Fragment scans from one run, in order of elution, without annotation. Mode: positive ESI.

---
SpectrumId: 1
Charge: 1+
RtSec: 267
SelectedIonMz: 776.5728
mz: [223.1270, 237.1233, 440.9474, 562.1953, 571.9437, 583.8752, 591.2841, 603.5834, 637.0897, 646.5834, 662.3314, 691.8726, 701.9167, 729.8367, 730.9634, 740.4559, 741.0075, 755.4167, 756.0348, 757.3334, 758.5943, 759.2592]
relInt: [8, 7, 13, 13, 11, 7, 9, 5, 7, 6, 23, 11, 6, 16, 8, 7, 18, 3, 14, 4, 65, 100]

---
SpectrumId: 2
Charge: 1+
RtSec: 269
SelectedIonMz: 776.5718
mz: [295.8609, 357.1667, 448.3046, 515.5000, 584.2500, 590.8848, 612.3334, 619.1667, 641.5412, 658.5754, 662.2990, 698.2421, 708.0000, 712.7002, 714.8461, 729.7607, 730.4877, 739.8334, 745.2943, 758.4875, 759.2518, 771.0834]
relInt: [11, 6, 11, 5, 6, 9, 5, 5, 17, 19, 11, 16, 6, 11, 14, 35, 26, 5, 9, 100, 59, 5]

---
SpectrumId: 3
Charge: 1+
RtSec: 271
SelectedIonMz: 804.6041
mz: [399.1988, 415.0463, 488.9488, 548.6639, 558.1204, 563.2183, 563.8784, 570.8849, 631.7144, 667.6188, 682.7239, 683.9597, 685.2749, 741.1155, 757.8815, 759.0296, 768.6981, 770.5712, 771.7075, 772.6073, 787.0224, 787.6135]
relInt: [8, 11, 22, 19, 8, 7, 7, 11, 8, 7, 16, 8, 11, 8, 13, 15, 10, 18, 12, 9, 100, 8]

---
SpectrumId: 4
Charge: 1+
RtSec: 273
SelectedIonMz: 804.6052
mz: [265.1273, 292.3190, 395.2805, 413.9618, 546.2237, 548.4210, 591.0485, 637.0421, 642.2002, 657.1194, 669.2849, 691.3762, 705.0353, 705.7955, 754.7844, 761.0489, 768.5834, 770.9142, 773.0452, 786.1739, 786.9319, 790.5338]
relInt: [6, 12, 7, 6, 7, 21, 9, 7, 7, 6, 6, 6, 7, 9, 8, 8, 12, 9, 11, 30, 100, 6]

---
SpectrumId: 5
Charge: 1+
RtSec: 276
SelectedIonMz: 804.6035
mz: [285.1588, 302.2042, 328.6564, 329.2807, 356.8747, 524.2344, 562.1132, 612.0486, 658.2798, 672.9646, 683.0004, 691.0462, 706.0380, 741.3642, 756.2045, 757.9248, 759.1199, 770.7291, 771.8774, 785.6189, 786.4612, 787.2521]
relInt: [7, 5, 7, 11, 8, 13, 6, 5, 6, 5, 13, 7, 8, 10, 5, 17, 5, 13, 10, 9, 87, 100]

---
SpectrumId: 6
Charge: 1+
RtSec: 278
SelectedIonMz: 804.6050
mz: [277.8595, 285.0021, 341.1155, 401.0116, 488.9463, 548.6807, 586.2821, 591.1196, 618.2813, 627.9664, 656.0464, 663.1921, 672.8889, 678.1199, 703.5736, 758.2068, 768.7950, 776.3937, 786.0626, 786.9548, 787.6067]
relInt: [4, 5, 4, 5, 4, 10, 4, 10, 3, 3, 4, 5, 4, 4, 7, 13, 3, 6, 21, 100, 4]

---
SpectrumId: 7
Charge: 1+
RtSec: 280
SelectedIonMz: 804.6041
mz: [429.0309, 441.0074, 485.3016, 488.8856, 503.3664, 524.0049, 542.5343, 548.9593, 591.1135, 621.0391, 622.8768, 682.7217, 705.8489, 742.7050, 744.3259, 750.3757, 757.2863, 757.9747, 761.7070, 770.6079, 786.7910, 787.3106]
relInt: [6, 12, 6, 13, 6, 24, 7, 12, 5, 5, 7, 6, 14, 12, 18, 12, 7, 12, 12, 20, 100, 30]

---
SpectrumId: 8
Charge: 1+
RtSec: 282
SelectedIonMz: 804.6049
mz: [329.0473, 342.2000, 441.1232, 460.7969, 484.7930, 488.5597, 524.2939, 538.0512, 590.5436, 651.3676, 675.5273, 682.9843, 699.2976, 704.7073, 705.8683, 742.7845, 750.0487, 758.0385, 773.1090, 786.1031, 786.8469, 787.4631]
relInt: [6, 5, 7, 5, 4, 12, 13, 4, 5, 5, 5, 11, 4, 7, 5, 6, 5, 4, 5, 28, 100, 19]

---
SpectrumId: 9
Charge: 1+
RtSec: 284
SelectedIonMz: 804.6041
mz: [480.2188, 488.6761, 489.2030, 509.4197, 555.9579, 600.2008, 610.9029, 633.0333, 705.8054, 711.7864, 718.9553, 741.0355, 757.9552, 760.2891, 766.8334, 767.7101, 770.4207, 785.9484, 786.5206, 787.0698, 792.7082, 794.5239]
relInt: [4, 11, 5, 8, 4, 4, 11, 5, 8, 4, 8, 6, 13, 5, 4, 5, 6, 15, 38, 100, 4, 6]

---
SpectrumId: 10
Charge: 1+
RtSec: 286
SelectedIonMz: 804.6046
mz: [353.2515, 399.2977, 440.1133, 488.9179, 524.3075, 548.9728, 590.9489, 682.8506, 685.9402, 736.1941, 754.6921, 757.8571, 758.5922, 762.3593, 768.1835, 770.7023, 772.2852, 779.6136, 781.6251, 786.1626, 786.8396, 787.4403]
relInt: [5, 3, 5, 5, 8, 11, 5, 6, 4, 5, 4, 30, 4, 3, 11, 14, 6, 4, 4, 7, 100, 11]

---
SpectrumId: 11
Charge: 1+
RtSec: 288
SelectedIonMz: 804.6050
mz: [415.4563, 494.1168, 572.8835, 590.7881, 607.7812, 616.5064, 621.7075, 623.4580, 681.2044, 682.9696, 719.5086, 745.6199, 746.9514, 761.3847, 767.9476, 768.6542, 770.7673, 772.0493, 786.0024, 786.6026, 787.3060, 797.5945]
relInt: [5, 6, 6, 16, 6, 6, 8, 15, 5, 9, 12, 11, 8, 6, 7, 14, 10, 7, 17, 68, 100, 19]

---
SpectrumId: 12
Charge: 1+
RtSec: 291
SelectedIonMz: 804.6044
mz: [264.9475, 285.2109, 355.0579, 396.3333, 415.0515, 488.8366, 516.2962, 525.0394, 567.2145, 591.2590, 596.8198, 668.7873, 683.0625, 707.8690, 709.2145, 723.1213, 735.9622, 744.3018, 786.0189, 786.9465]
relInt: [5, 5, 10, 3, 6, 12, 3, 3, 3, 7, 8, 5, 11, 5, 3, 5, 5, 5, 13, 100]

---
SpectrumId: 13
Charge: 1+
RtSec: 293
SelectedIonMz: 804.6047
mz: [265.2162, 341.2076, 484.7485, 522.3618, 524.2836, 537.8884, 548.6104, 554.3707, 562.1376, 568.0430, 572.8237, 657.9467, 705.9012, 735.6165, 736.5673, 740.8326, 770.2363, 770.7499, 782.8777, 783.6106, 785.9520, 787.0967]
relInt: [4, 5, 7, 5, 8, 4, 14, 5, 6, 5, 5, 6, 6, 6, 8, 7, 12, 7, 4, 5, 16, 100]

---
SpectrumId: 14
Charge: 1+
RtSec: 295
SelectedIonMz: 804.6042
mz: [355.0378, 400.8833, 413.9728, 441.0406, 474.7573, 488.8618, 546.9646, 548.1393, 548.8918, 581.6398, 658.9448, 662.7919, 717.2117, 735.6945, 757.8354, 767.8946, 768.7784, 770.0968, 786.3020, 787.0493, 787.6893, 795.1997]
relInt: [4, 10, 4, 4, 7, 6, 4, 4, 21, 5, 5, 4, 8, 6, 38, 10, 7, 11, 48, 100, 5, 7]

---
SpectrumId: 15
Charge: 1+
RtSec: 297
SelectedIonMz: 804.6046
mz: [488.7838, 524.2883, 546.7132, 548.9495, 567.0279, 567.9167, 591.1612, 686.0334, 690.0430, 692.2197, 700.9167, 713.1656, 742.1661, 757.9650, 759.5753, 767.9277, 768.6299, 770.5138, 786.5239, 787.3433]
relInt: [12, 7, 5, 9, 5, 9, 6, 4, 5, 5, 3, 6, 7, 11, 8, 7, 7, 11, 100, 31]

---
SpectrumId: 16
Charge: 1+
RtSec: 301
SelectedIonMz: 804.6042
mz: [329.2168, 354.8448, 399.2057, 441.1779, 474.2937, 486.8789, 524.3031, 539.7025, 562.0068, 666.8727, 682.9551, 699.1102, 699.7023, 724.9440, 738.4706, 745.4548, 754.9074, 757.9769, 769.8217, 770.9543, 786.2406, 787.0699]
relInt: [7, 14, 5, 8, 4, 4, 5, 5, 8, 4, 4, 6, 4, 6, 5, 7, 9, 19, 13, 8, 41, 100]

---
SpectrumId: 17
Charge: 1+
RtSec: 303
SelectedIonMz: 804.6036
mz: [372.9546, 483.9576, 524.1962, 541.7020, 549.0043, 591.1503, 674.4614, 682.8231, 693.8751, 704.5425, 705.5473, 718.7130, 733.1995, 745.0302, 758.0947, 759.0970, 770.0511, 771.0557, 785.7093, 786.4419, 787.0499, 787.5603]
relInt: [7, 7, 27, 8, 15, 21, 12, 15, 13, 7, 6, 8, 7, 7, 45, 9, 11, 8, 23, 55, 100, 17]

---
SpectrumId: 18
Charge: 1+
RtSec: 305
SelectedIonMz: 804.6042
mz: [488.8665, 524.0524, 527.6381, 573.0354, 590.8712, 621.2032, 647.3042, 672.9559, 690.1257, 693.6207, 706.2227, 711.1088, 713.4515, 736.0000, 739.2840, 744.0414, 758.0493, 770.6649, 771.8416, 784.1255, 786.2585, 787.1892]
relInt: [6, 5, 5, 6, 5, 8, 6, 5, 8, 6, 6, 6, 5, 3, 5, 4, 5, 11, 12, 13, 74, 100]

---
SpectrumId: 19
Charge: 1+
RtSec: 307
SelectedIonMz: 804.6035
mz: [349.9650, 353.1286, 370.7796, 413.0466, 490.9518, 525.8741, 548.7834, 562.2959, 586.1978, 649.0354, 683.2187, 706.3646, 736.0260, 743.2884, 754.9678, 757.7069, 759.9503, 766.1353, 785.9196, 786.5878, 787.0889, 787.7042]
relInt: [13, 10, 10, 7, 6, 7, 12, 9, 9, 8, 19, 8, 23, 9, 11, 43, 11, 10, 35, 78, 100, 10]

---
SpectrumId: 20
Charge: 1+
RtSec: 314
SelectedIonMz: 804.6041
mz: [326.8791, 414.7210, 488.7785, 523.8054, 534.5419, 563.6523, 583.8657, 591.1100, 670.2063, 683.1739, 704.0494, 706.2000, 719.9641, 757.8404, 768.3761, 769.4589, 770.5331, 784.1490, 785.6801, 786.3104, 787.1473, 795.6968]
relInt: [12, 14, 12, 41, 20, 30, 15, 32, 14, 29, 13, 25, 13, 35, 11, 11, 21, 27, 47, 87, 100, 28]

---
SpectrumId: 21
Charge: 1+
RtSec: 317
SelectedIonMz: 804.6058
mz: [265.0833, 306.9167, 367.0312, 524.2023, 546.1271, 548.8395, 682.6978, 700.0488, 706.3760, 722.2004, 723.3700, 732.6308, 756.1301, 758.3040, 759.4167, 768.1430, 770.1291, 771.5508, 785.9113, 786.4892, 787.2166, 794.9639]
relInt: [3, 3, 7, 17, 7, 21, 7, 9, 6, 6, 7, 6, 12, 30, 4, 6, 8, 8, 11, 100, 39, 9]

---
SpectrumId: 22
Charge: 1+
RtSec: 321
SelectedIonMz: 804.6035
mz: [252.8701, 320.3688, 518.5795, 524.2906, 546.5444, 548.8845, 561.7133, 562.4973, 667.8372, 684.2006, 686.7915, 692.6091, 718.5421, 757.9341, 761.7390, 763.0424, 766.2726, 770.7368, 777.4814, 785.9045, 786.5490, 787.1332]
relInt: [11, 8, 15, 8, 14, 8, 9, 17, 10, 11, 10, 8, 14, 33, 13, 10, 10, 16, 18, 44, 91, 100]

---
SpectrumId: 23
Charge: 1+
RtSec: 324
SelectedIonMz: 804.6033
mz: [397.1995, 413.1477, 488.9539, 548.9376, 590.8423, 668.9960, 682.8084, 689.7041, 692.1136, 698.1957, 699.2031, 721.1291, 724.5854, 734.3293, 743.8715, 758.4743, 761.6149, 771.3063, 772.7200, 785.7060, 786.4328, 787.2474]
relInt: [6, 8, 11, 20, 16, 9, 6, 7, 6, 6, 6, 5, 9, 9, 10, 24, 7, 12, 7, 10, 100, 85]

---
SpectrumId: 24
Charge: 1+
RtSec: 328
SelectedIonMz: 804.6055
mz: [268.9633, 355.0355, 489.0388, 548.6976, 560.3699, 591.1667, 619.0475, 650.5972, 662.5499, 663.1119, 680.0538, 706.2064, 717.0446, 757.9163, 761.3334, 765.7752, 770.6282, 786.2520, 787.0115, 787.6332]
relInt: [6, 5, 6, 15, 4, 3, 8, 6, 5, 7, 8, 5, 7, 15, 3, 6, 20, 9, 100, 7]

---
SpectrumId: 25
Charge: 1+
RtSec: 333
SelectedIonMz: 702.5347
mz: [357.1197, 503.2006, 546.1967, 561.3748, 562.1207, 567.0928, 568.0287, 590.0192, 603.8833, 611.8455, 621.7955, 640.2500, 643.3788, 646.4581, 655.3655, 656.0322, 665.7554, 685.1570, 693.7462]
relInt: [5, 5, 10, 5, 4, 16, 6, 8, 8, 7, 6, 3, 4, 9, 6, 18, 4, 100, 9]

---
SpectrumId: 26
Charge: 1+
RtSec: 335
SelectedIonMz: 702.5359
mz: [309.1121, 352.7001, 414.7603, 465.0359, 489.0000, 490.3347, 503.1527, 548.1561, 559.2941, 569.1608, 582.1996, 584.2091, 588.0000, 600.0812, 603.2792, 645.1667, 654.8334, 655.6941, 659.9519, 673.1224, 684.6899, 685.2009]
relInt: [11, 4, 7, 6, 3, 16, 15, 17, 9, 9, 8, 15, 4, 9, 6, 3, 4, 15, 8, 5, 46, 100]

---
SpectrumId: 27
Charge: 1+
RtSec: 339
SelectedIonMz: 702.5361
mz: [220.9566, 264.7969, 485.0348, 503.1798, 544.7858, 555.3130, 561.0279, 580.9509, 581.5244, 586.5369, 619.5807, 643.4706, 655.7836, 658.5499, 669.7064, 683.1700, 685.0822]
relInt: [7, 6, 4, 8, 3, 11, 4, 5, 8, 5, 10, 5, 9, 4, 5, 6, 100]

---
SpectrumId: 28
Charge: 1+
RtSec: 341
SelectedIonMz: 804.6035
mz: [285.1248, 328.6934, 352.7484, 414.9464, 524.2695, 529.1262, 548.9572, 562.2890, 571.9620, 581.2227, 593.2158, 655.2857, 683.0455, 689.8716, 705.9318, 730.3728, 757.9083, 768.0479, 768.5825, 783.6735, 786.4623, 787.1687]
relInt: [5, 14, 10, 5, 21, 7, 15, 6, 6, 8, 9, 6, 6, 16, 12, 6, 19, 7, 14, 12, 38, 100]

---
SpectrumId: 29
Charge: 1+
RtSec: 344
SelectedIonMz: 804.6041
mz: [400.4592, 447.3729, 524.0712, 547.1137, 589.8807, 675.1122, 701.0300, 726.7012, 742.0054, 750.2183, 755.9648, 758.1445, 760.3849, 785.5560, 786.3961, 787.1699, 793.9462]
relInt: [3, 3, 15, 5, 6, 6, 7, 4, 8, 6, 4, 4, 6, 18, 24, 100, 5]

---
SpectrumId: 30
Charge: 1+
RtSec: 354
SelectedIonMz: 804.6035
mz: [400.8222, 417.7086, 479.1142, 488.9516, 538.4576, 545.7134, 547.4610, 562.6407, 642.8807, 650.6667, 681.8634, 689.7119, 758.1109, 761.2281, 761.8058, 769.2829, 770.9739, 773.2003, 785.5252, 786.2411, 787.0152, 787.5384]
relInt: [22, 8, 20, 21, 9, 11, 12, 13, 9, 7, 15, 19, 16, 11, 12, 18, 20, 26, 36, 100, 59, 14]

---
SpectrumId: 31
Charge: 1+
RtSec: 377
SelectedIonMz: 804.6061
mz: [329.2144, 459.2966, 488.7904, 524.2740, 548.1329, 549.0280, 577.2076, 591.2451, 609.0086, 667.9551, 669.0294, 680.5322, 687.2136, 731.5467, 756.0318, 758.0693, 760.0287, 768.3757, 770.9144, 785.7064, 786.5640, 787.1318]
relInt: [9, 11, 8, 11, 84, 11, 7, 16, 13, 12, 12, 10, 10, 8, 11, 43, 11, 12, 18, 38, 35, 100]

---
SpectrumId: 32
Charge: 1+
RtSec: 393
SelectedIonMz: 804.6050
mz: [352.8563, 437.9455, 441.1189, 488.7514, 503.2140, 516.0408, 548.3549, 568.3835, 570.8200, 593.5034, 628.8305, 633.3165, 633.9167, 645.3745, 649.0715, 672.9545, 704.7112, 706.0939, 757.4482, 769.2891, 786.1169, 787.0086]
relInt: [12, 10, 15, 20, 8, 9, 14, 8, 18, 20, 16, 17, 7, 9, 33, 9, 11, 24, 13, 14, 76, 100]

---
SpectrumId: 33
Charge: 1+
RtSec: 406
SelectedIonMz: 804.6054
mz: [355.0076, 414.9988, 489.0305, 526.3333, 548.0492, 548.7468, 625.4584, 628.9167, 705.9819, 707.7877, 719.1163, 758.5456, 770.7908, 771.8031, 786.1352, 787.0099, 787.5834]
relInt: [15, 11, 6, 3, 5, 12, 4, 4, 10, 7, 5, 4, 4, 6, 22, 100, 4]

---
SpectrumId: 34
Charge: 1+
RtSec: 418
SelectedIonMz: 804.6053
mz: [355.2448, 428.8607, 487.2124, 488.5199, 524.0859, 547.3796, 548.7195, 569.8593, 634.9498, 664.6132, 683.1465, 690.0442, 719.3656, 741.1625, 749.7482, 757.9490, 761.7853, 770.3451, 770.9578, 771.8295, 786.2332, 787.0699]
relInt: [13, 9, 7, 14, 10, 6, 18, 8, 16, 9, 21, 9, 10, 10, 10, 32, 9, 13, 8, 12, 50, 100]

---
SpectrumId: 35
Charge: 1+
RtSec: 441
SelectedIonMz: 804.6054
mz: [307.2418, 309.0314, 355.0327, 401.0359, 479.3333, 488.9626, 524.1842, 545.9167, 548.0417, 686.9167, 687.8334, 690.1201, 705.8202, 713.1306, 735.6157, 736.1376, 770.8113, 772.1305, 772.8334, 778.5000, 786.2156, 787.0612]
relInt: [19, 8, 7, 9, 4, 9, 8, 4, 25, 4, 6, 7, 15, 14, 10, 10, 24, 7, 5, 5, 94, 100]

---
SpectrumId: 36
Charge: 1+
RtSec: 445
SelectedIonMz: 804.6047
mz: [328.9829, 370.9167, 415.0436, 415.9535, 488.8131, 548.1370, 563.8721, 572.8334, 587.8705, 616.0751, 627.0438, 683.5317, 700.3763, 758.0368, 759.2169, 760.1667, 767.1378, 777.8054, 785.0496, 785.6441, 786.9458, 793.8810]
relInt: [8, 3, 4, 4, 19, 23, 6, 4, 5, 10, 8, 6, 4, 9, 11, 3, 8, 7, 11, 7, 100, 5]

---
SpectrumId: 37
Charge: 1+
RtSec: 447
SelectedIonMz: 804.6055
mz: [265.1824, 284.9632, 309.2139, 337.1392, 355.0298, 414.7919, 460.8732, 548.2543, 571.9447, 590.8628, 653.4579, 654.8843, 660.1302, 716.1302, 743.5156, 758.1102, 758.8740, 762.9621, 770.6251, 783.8295, 786.5158, 787.2007]
relInt: [12, 21, 7, 10, 10, 9, 14, 20, 8, 30, 14, 15, 7, 13, 31, 12, 9, 11, 22, 13, 64, 100]

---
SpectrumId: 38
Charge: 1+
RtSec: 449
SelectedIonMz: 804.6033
mz: [309.0826, 328.8086, 488.8929, 514.3666, 547.8705, 548.3739, 548.9175, 550.0369, 654.4736, 668.2000, 699.2940, 706.3768, 721.1260, 746.7079, 757.7233, 758.4437, 765.9570, 770.8082, 784.0456, 785.7893, 786.9265, 787.7566]
relInt: [8, 14, 6, 8, 8, 5, 10, 10, 6, 5, 7, 8, 5, 6, 6, 13, 6, 14, 5, 5, 100, 19]

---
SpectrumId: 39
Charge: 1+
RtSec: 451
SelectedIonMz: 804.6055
mz: [329.0608, 354.9146, 415.1919, 441.0828, 488.9568, 495.8752, 504.7001, 524.1512, 547.1918, 548.0826, 568.1915, 596.7977, 618.9420, 667.8824, 676.3727, 705.8035, 718.8715, 766.9557, 769.7787, 786.1513, 786.7932, 787.3865]
relInt: [13, 28, 17, 8, 9, 6, 6, 9, 7, 11, 7, 6, 8, 8, 9, 8, 10, 7, 6, 17, 100, 30]

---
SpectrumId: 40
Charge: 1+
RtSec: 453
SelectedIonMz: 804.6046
mz: [266.9618, 284.2852, 308.0392, 311.7191, 328.7028, 413.3687, 426.1116, 488.8752, 521.8045, 547.1288, 548.6125, 550.3589, 561.9718, 580.2047, 655.1106, 660.4179, 682.8317, 773.3658, 786.1537, 787.0041, 787.6092, 794.6295]
relInt: [4, 4, 6, 6, 4, 3, 4, 4, 4, 4, 5, 5, 4, 4, 5, 8, 11, 6, 23, 100, 5, 3]

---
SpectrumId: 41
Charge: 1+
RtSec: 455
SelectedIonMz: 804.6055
mz: [250.1981, 308.9743, 329.0387, 414.9121, 438.1934, 488.7385, 523.1085, 562.0638, 591.1317, 662.3065, 687.1689, 742.9747, 743.4937, 756.9904, 758.2211, 762.0359, 770.6901, 773.6891, 786.3421, 787.0144, 787.5834, 793.7880]
relInt: [5, 4, 12, 12, 5, 9, 5, 8, 8, 4, 6, 11, 8, 7, 4, 4, 18, 5, 48, 100, 4, 6]

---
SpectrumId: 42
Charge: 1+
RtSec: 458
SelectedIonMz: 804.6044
mz: [267.1999, 309.2130, 329.0852, 372.2431, 415.0101, 548.2430, 573.2451, 599.4717, 668.1432, 677.3685, 697.7137, 706.1185, 708.2457, 710.7145, 741.8125, 743.0864, 757.5455, 758.0870, 784.5289, 786.3853, 787.0272, 787.6910]
relInt: [5, 3, 11, 6, 9, 22, 11, 4, 6, 3, 4, 5, 6, 7, 7, 9, 4, 16, 4, 30, 100, 4]

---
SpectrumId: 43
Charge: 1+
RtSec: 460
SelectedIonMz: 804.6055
mz: [285.0323, 355.0135, 370.9576, 461.0066, 488.5729, 637.2497, 663.4573, 681.8043, 685.6399, 690.0244, 699.3765, 706.0424, 720.0110, 735.8787, 746.8632, 757.7447, 758.4017, 767.8782, 770.5569, 785.4479, 785.9934, 787.1079]
relInt: [5, 4, 3, 5, 12, 7, 5, 3, 4, 4, 5, 5, 5, 3, 9, 17, 7, 9, 13, 5, 21, 100]

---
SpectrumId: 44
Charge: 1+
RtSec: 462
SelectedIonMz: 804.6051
mz: [354.9503, 378.6947, 458.8733, 521.9651, 524.2561, 548.1805, 628.2116, 640.0571, 681.4634, 683.1373, 695.8421, 699.2462, 705.4463, 757.6816, 758.2053, 759.2203, 760.1305, 768.4619, 785.0245, 786.3964, 787.2068]
relInt: [5, 4, 6, 3, 8, 9, 3, 7, 3, 7, 9, 7, 7, 7, 5, 4, 20, 4, 5, 73, 100]

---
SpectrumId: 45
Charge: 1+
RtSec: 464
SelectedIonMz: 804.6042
mz: [240.9445, 265.0420, 285.0399, 329.0307, 335.0445, 401.0771, 461.3767, 488.7389, 548.3350, 667.5362, 698.9938, 720.3821, 742.1398, 745.3757, 761.5077, 767.9695, 769.5738, 771.3720, 772.6346, 786.0134, 787.1766, 788.2093]
relInt: [7, 7, 6, 10, 5, 10, 7, 19, 42, 10, 5, 7, 6, 5, 11, 7, 14, 9, 8, 49, 100, 6]

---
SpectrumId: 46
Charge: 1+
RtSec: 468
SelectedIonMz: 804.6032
mz: [309.1274, 355.1230, 400.9597, 415.0475, 418.8677, 440.8823, 488.7041, 524.2551, 541.6234, 548.0981, 558.9230, 577.1246, 638.2902, 656.1166, 672.9178, 705.7985, 758.0123, 768.2474, 785.6985, 786.2745, 787.1005, 792.0449]
relInt: [4, 5, 4, 4, 4, 3, 24, 5, 3, 9, 11, 3, 5, 9, 6, 4, 16, 6, 21, 8, 100, 3]

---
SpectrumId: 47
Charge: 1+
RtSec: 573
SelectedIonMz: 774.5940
mz: [294.9512, 358.0833, 383.4499, 404.4528, 511.0455, 547.2054, 568.2836, 578.0363, 584.1801, 586.0421, 615.4591, 669.1288, 675.2500, 685.8846, 688.8334, 710.9337, 728.2340, 736.1227, 743.7203, 756.9070, 757.5795, 765.2872]
relInt: [7, 4, 10, 14, 9, 10, 11, 16, 16, 6, 11, 13, 5, 9, 5, 17, 25, 7, 8, 100, 31, 12]

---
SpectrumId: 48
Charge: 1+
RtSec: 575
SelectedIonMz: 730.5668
mz: [342.9851, 397.0181, 446.0715, 489.3708, 503.1007, 563.9672, 568.1607, 577.0353, 588.9558, 608.8868, 615.9510, 625.0447, 631.1976, 667.1376, 669.0699, 684.0316, 692.4689, 694.1295, 710.0491, 711.8432, 712.6719, 713.2382]
relInt: [14, 4, 12, 5, 16, 9, 7, 5, 5, 6, 4, 19, 6, 4, 8, 8, 5, 6, 16, 7, 25, 100]

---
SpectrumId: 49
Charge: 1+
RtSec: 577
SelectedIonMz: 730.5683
mz: [298.8278, 342.8574, 397.0209, 409.2144, 429.0847, 473.1193, 561.1182, 573.4525, 584.5313, 612.1970, 669.1117, 670.5324, 683.9089, 684.4584, 685.9756, 692.2484, 693.6848, 696.7990, 710.0839, 712.0791, 712.9716, 713.5834]
relInt: [11, 8, 5, 4, 7, 5, 4, 7, 5, 4, 5, 5, 10, 4, 6, 6, 10, 4, 16, 45, 100, 4]

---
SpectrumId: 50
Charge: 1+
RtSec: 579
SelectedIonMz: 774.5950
mz: [299.1313, 325.2936, 356.7934, 488.0378, 561.0530, 625.6206, 653.1949, 668.7076, 672.3750, 705.6608, 711.1321, 715.4565, 716.1225, 727.6418, 730.3809, 732.6657, 738.3267, 746.3060, 754.2175, 755.9119, 756.5402, 757.1862]
relInt: [6, 5, 8, 7, 8, 10, 7, 7, 6, 24, 8, 6, 5, 17, 6, 9, 8, 14, 7, 7, 28, 100]

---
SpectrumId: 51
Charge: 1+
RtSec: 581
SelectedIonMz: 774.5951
mz: [265.0000, 342.7843, 438.2500, 454.6667, 520.5000, 564.3334, 568.2500, 606.6667, 616.2899, 626.6667, 656.4583, 678.7136, 694.6667, 700.4167, 705.4506, 710.9033, 713.2935, 728.6159, 742.0482, 756.2542, 757.1212, 760.7083]
relInt: [4, 12, 4, 3, 6, 5, 3, 3, 13, 4, 7, 7, 4, 3, 8, 21, 6, 16, 8, 19, 100, 10]

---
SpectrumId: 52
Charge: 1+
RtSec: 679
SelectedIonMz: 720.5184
mz: [323.1607, 494.1965, 525.4194, 549.5834, 562.1130, 583.6667, 598.8214, 600.0834, 639.6235, 661.3418, 662.4662, 673.8068, 674.3334, 677.7996, 689.2161, 702.0037, 702.6327, 703.3405]
relInt: [14, 15, 12, 4, 7, 3, 83, 3, 14, 16, 9, 100, 4, 10, 9, 23, 9, 19]

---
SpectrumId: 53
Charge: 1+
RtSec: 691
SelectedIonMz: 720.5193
mz: [318.0495, 389.2059, 413.2892, 476.2122, 494.0599, 546.2388, 560.0340, 562.3361, 565.7488, 568.2511, 570.1239, 598.5198, 599.0923, 651.7882, 653.2850, 659.4673, 669.9542, 683.7988, 684.5312, 702.2179, 703.0477, 704.0865]
relInt: [14, 15, 47, 16, 39, 22, 13, 14, 24, 24, 22, 45, 76, 23, 21, 21, 14, 17, 19, 100, 20, 26]

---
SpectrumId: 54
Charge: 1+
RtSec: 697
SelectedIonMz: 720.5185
mz: [365.0421, 366.8716, 424.2075, 433.9914, 468.0728, 476.1297, 494.1773, 569.7741, 588.5303, 590.1170, 591.3680, 598.6885, 599.1995, 600.2055, 634.0507, 660.7103, 663.3732, 673.8464, 677.8799, 683.8831, 702.0330, 702.5571]
relInt: [10, 12, 10, 28, 10, 19, 22, 20, 14, 13, 12, 19, 28, 13, 13, 24, 28, 54, 15, 29, 100, 26]

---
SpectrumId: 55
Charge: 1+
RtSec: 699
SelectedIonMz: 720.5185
mz: [269.3333, 334.9571, 416.3650, 448.1279, 494.3456, 548.2092, 579.0441, 597.4543, 598.9927, 615.1442, 638.5314, 652.0356, 656.7900, 657.3743, 659.9450, 662.0825, 679.1131, 683.8460, 685.3685, 698.2318, 702.0426, 702.8445]
relInt: [5, 7, 14, 9, 12, 9, 6, 8, 61, 8, 13, 8, 9, 6, 9, 19, 10, 13, 7, 22, 34, 100]

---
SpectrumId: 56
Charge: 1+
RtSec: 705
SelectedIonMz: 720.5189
mz: [252.2068, 476.1671, 493.6667, 509.3769, 525.3706, 578.1201, 585.1667, 598.3693, 599.0356, 600.1146, 631.9677, 647.0339, 653.0286, 657.0000, 673.4711, 674.0463, 677.7950, 695.9189, 700.1342, 701.4417, 702.1644, 703.3762]
relInt: [8, 31, 5, 6, 12, 16, 5, 11, 100, 13, 8, 8, 11, 4, 13, 10, 20, 19, 10, 11, 64, 7]

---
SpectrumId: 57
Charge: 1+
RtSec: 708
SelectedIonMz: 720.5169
mz: [221.0337, 476.4220, 493.9759, 524.0418, 525.1319, 562.7418, 573.6378, 583.9597, 598.9420, 600.1336, 628.4564, 631.1264, 632.6129, 636.3334, 659.9550, 673.5638, 677.9213, 683.7658, 685.7500, 701.2878, 702.3419, 702.8636]
relInt: [6, 16, 32, 7, 7, 10, 8, 23, 100, 11, 5, 8, 7, 5, 11, 14, 12, 17, 4, 6, 48, 7]

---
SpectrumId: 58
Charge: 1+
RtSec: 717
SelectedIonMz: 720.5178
mz: [331.2003, 346.2891, 379.9492, 476.2418, 525.1329, 533.2212, 550.5359, 578.5715, 583.1410, 584.0004, 598.8899, 602.7205, 609.3096, 629.0479, 639.2943, 660.7057, 673.7355, 678.7759, 683.5452, 684.3582, 702.2675, 712.2004]
relInt: [11, 12, 11, 54, 13, 13, 18, 31, 13, 12, 100, 22, 13, 11, 12, 27, 79, 13, 10, 12, 49, 16]

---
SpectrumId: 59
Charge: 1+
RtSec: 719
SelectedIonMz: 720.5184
mz: [380.0374, 415.1190, 451.4636, 454.8616, 476.1314, 480.2103, 494.0290, 524.5437, 547.1318, 562.2934, 568.4185, 577.1987, 583.7040, 585.2603, 598.9224, 600.1480, 624.8580, 652.1805, 673.9279, 678.1992, 702.0886, 703.0886]
relInt: [11, 14, 16, 26, 12, 14, 17, 15, 13, 12, 17, 17, 15, 23, 100, 36, 19, 17, 67, 12, 58, 48]

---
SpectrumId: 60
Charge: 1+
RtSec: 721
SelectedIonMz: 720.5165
mz: [401.1126, 418.9603, 447.7213, 494.0855, 499.8814, 525.1967, 546.5358, 562.3919, 584.7239, 598.7982, 635.9664, 640.9526, 646.3726, 652.1661, 662.0299, 668.1194, 670.5520, 673.9572, 678.0276, 683.8640, 685.3384, 702.3265]
relInt: [10, 8, 11, 13, 8, 11, 13, 26, 25, 77, 10, 11, 12, 23, 8, 9, 9, 32, 12, 28, 18, 100]

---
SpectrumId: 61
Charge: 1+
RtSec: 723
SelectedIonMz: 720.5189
mz: [348.9498, 450.5327, 466.0822, 476.2028, 494.0763, 498.5424, 531.2798, 562.0379, 598.8618, 610.0670, 617.3730, 635.1111, 639.4578, 657.1192, 674.0264, 675.3137, 677.6776, 688.2805, 701.9274, 702.4705, 703.7476, 705.2779]
relInt: [10, 12, 19, 14, 23, 9, 14, 36, 100, 30, 9, 12, 9, 24, 53, 25, 19, 13, 89, 79, 16, 14]

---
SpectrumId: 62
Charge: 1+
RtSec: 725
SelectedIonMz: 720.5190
mz: [410.2970, 421.4700, 476.2638, 494.1227, 547.2025, 550.4485, 562.2138, 598.8385, 600.3674, 607.6158, 615.2264, 651.8007, 657.0483, 674.4719, 675.2242, 677.6058, 683.4034, 688.4861, 698.6102, 702.1982, 702.7521, 703.3605]
relInt: [18, 15, 32, 81, 20, 16, 15, 100, 21, 18, 18, 15, 27, 33, 17, 23, 19, 18, 32, 85, 35, 27]

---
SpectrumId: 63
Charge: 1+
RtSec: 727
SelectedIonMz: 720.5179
mz: [319.2885, 379.3679, 476.2570, 494.0703, 510.6938, 525.0411, 562.0295, 563.0324, 583.9727, 586.1339, 590.0329, 596.9511, 599.1029, 608.6653, 609.7964, 668.0711, 673.7867, 677.8807, 683.6159, 697.6619, 702.2133, 702.8822]
relInt: [15, 23, 100, 75, 16, 16, 17, 21, 18, 19, 17, 28, 81, 20, 16, 36, 67, 27, 17, 13, 61, 67]

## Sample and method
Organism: Homo sapiens
Preparation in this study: Lipid extraction from cultured fibroblasts; lipidomics by LC-MS.
Sample: treatment: human cytomegalovirus infection; material: fibroblast cells; genotype: PEX3 knockdown
Study: MetaboLights MTBLS652 - GNPS Infection-Induced Peroxisome Biogenesis Is a Metabolic Strategy for Herpesvirus Replication
Accession: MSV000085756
